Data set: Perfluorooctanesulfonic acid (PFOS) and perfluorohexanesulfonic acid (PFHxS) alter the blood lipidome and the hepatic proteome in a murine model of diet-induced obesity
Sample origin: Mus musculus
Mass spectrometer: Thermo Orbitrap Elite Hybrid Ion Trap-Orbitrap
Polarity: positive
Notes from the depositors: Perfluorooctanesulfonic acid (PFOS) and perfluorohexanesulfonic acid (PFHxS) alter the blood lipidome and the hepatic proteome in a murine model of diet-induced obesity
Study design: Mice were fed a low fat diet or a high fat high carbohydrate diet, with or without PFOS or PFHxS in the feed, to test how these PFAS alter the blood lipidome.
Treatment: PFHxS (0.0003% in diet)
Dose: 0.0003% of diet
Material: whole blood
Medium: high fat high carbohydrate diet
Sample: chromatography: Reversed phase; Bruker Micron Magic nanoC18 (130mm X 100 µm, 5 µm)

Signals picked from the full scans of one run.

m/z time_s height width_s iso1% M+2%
392.288 1312 1.6e3 134 - -
381.022 1312 1.2e3 17 - -
557.095 1312 7.9e2 14 - -
419.316 1313 1.2e3 154 - -
413.207 1313 8.4e2 24 - -
561.311 1319 9.1e2 13 - -
431.892 1319 8.5e2 24 - -
578.338 1321 1.8e3 14 - -
465.143 1321 1.7e3 281 - -
726.920 1321 9.7e2 37 - -
391.225 1321 8.0e2 29 - -
669.309 1323 1.2e3 10 - -
583.293 1323 8.6e2 15 - -
668.406 1323 7.7e2 12 - -
604.354 1326 9.7e3 16 33 5
521.257 1326 4.0e3 15 29 -
499.275 1326 3.1e3 15 24 -
610.313 1326 2.5e3 15 - -
477.231 1326 2.2e3 15 - -
455.249 1326 1.6e3 13 - -
587.327 1327 8.0e3 15 30 -
414.270 1327 4.2e3 139 - -
417.209 1327 1.3e3 11 - -
469.329 1327 1.1e3 24 33 -
441.298 1330 2.5e3 67 - -
533.191 1330 1.4e3 433 - -
485.043 1330 1.1e3 18 - -
454.970 1330 1.1e3 32 - -
613.341 1334 1.5e4 12 29 6
355.085 1334 4.2e3 31 18 13
431.092 1334 2.0e3 163 - -
481.262 1334 1.1e3 18 - -
590.945 1334 9.4e2 41 - -
405.210 1334 8.4e2 61 - -
732.936 1334 7.9e2 27 - -
356.073 1336 2.6e3 109 - -
698.255 1339 8.0e2 85 - -
772.363 1339 7.8e2 25 - -
413.238 1340 1.3e3 25 - -
411.145 1340 9.4e2 8 - -
842.496 1340 9.1e2 16 - -
424.229 1342 8.5e2 26 - -
381.022 1343 1.4e3 20 - -
464.894 1348 9.8e2 148 - -
428.891 1350 5.0e3 8 - -
434.882 1350 3.2e3 10 40 -
452.870 1350 3.1e3 8 - -
454.867 1350 2.1e3 8 - -
742.391 1350 8.4e2 8 - -
622.365 1354 1.2e3 11 - -
421.751 1354 1.1e3 23 - -
605.338 1354 9.1e2 21 - -
670.151 1354 7.6e2 66 - -
516.302 1356 8.2e2 15 - -
543.301 1357 5.6e3 11 36 -
565.283 1357 5.3e3 15 32 -
587.327 1357 4.3e3 12 - -
360.176 1357 4.3e3 12 32 -
499.275 1357 4.0e3 12 20 -
521.257 1357 3.1e3 13 29 -
357.698 1357 2.4e3 9 24 -
357.167 1357 2.1e3 9 41 -
455.249 1357 1.6e3 11 - -
560.328 1357 1.3e3 16 - -
713.336 1357 8.4e2 10 - -
453.344 1359 1.8e3 13 - -
355.220 1359 1.5e3 15 - -
432.090 1359 1.1e3 9 - -
391.194 1359 9.3e2 11 - -
655.122 1359 8.6e2 165 - -
648.380 1360 9.1e3 15 31 10
631.353 1360 5.7e3 15 32 -
1059.791 1360 7.7e2 102 - -
430.888 1362 9.6e3 30 - -
475.325 1362 1.0e3 15 - -
635.385 1365 1.2e4 12 30 -
657.367 1365 7.9e3 12 36 7
432.885 1365 7.6e3 30 - -
525.288 1365 1.4e3 12 - -
454.756 1365 1.2e3 22 47 -
481.262 1365 1.1e3 15 - -
437.236 1365 8.1e2 32 - -
503.306 1366 1.6e3 12 - -
424.897 1366 1.0e3 69 - -
457.735 1366 8.9e2 23 - -
537.858 1366 8.8e2 38 - -
594.852 1366 8.7e2 48 - -
459.280 1366 8.5e2 18 - -
454.225 1366 7.7e2 21 - -
594.157 1368 7.7e3 1197 - -
435.251 1368 3.1e3 24 48 -
509.874 1368 1.5e3 60 - -
376.899 1368 1.1e3 100 - -
436.879 1368 7.7e2 22 - -
446.242 1371 1.8e3 20 47 -
575.392 1371 1.1e3 18 - -
381.188 1372 1.3e3 103 - -
372.319 1372 9.0e2 33 - -
497.251 1372 8.5e2 18 - -
443.765 1373 2.0e3 22 48 -
